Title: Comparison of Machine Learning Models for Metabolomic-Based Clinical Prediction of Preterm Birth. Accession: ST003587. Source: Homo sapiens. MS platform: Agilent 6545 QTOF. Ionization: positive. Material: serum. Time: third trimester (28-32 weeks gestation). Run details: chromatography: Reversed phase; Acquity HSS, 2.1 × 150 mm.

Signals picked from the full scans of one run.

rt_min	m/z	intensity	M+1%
4.27	950.517	8.1e2	60
4.27	651.272	5.2e2	-
4.27	162.127	5.1e2	-
4.28	223.143	4.0e3	12
4.28	768.432	3.4e3	20
4.28	434.518	1.3e3	54
4.28	723.402	9.7e2	48
4.28	768.847	9.3e2	86
4.28	671.379	7.3e2	-
4.28	269.098	5.8e2	-
4.29	705.392	1.5e3	-
4.29	889.512	6.3e2	-
4.29	175.073	5.7e2	-
4.29	714.401	5.6e2	-
4.29	326.391	5.3e2	-
4.29	825.468	5.1e2	-
4.29	169.086	2.1e3	-
4.29	208.094	1.1e3	-
4.29	231.060	5.9e2	-
4.29	179.154	5.8e2	-
4.30	205.083	1.6e3	-
4.30	365.130	1.3e3	-
4.30	177.051	1.0e3	-
4.30	273.130	9.5e2	-
4.30	243.119	6.5e2	-
4.31	862.494	1.7e3	22
4.31	923.526	1.0e3	-
4.31	254.174	1.0e3	-
4.31	712.387	5.9e2	-
4.31	194.115	5.1e2	-
4.31	737.418	2.4e3	35
4.31	255.120	2.2e3	-
4.31	234.109	1.3e3	-
4.31	135.080	1.2e3	-
4.31	215.022	7.7e2	-
4.31	432.278	6.6e2	-
4.31	389.153	6.6e2	-
4.31	170.094	5.7e2	-
4.31	109.064	5.7e2	-
4.31	224.127	5.7e2	-
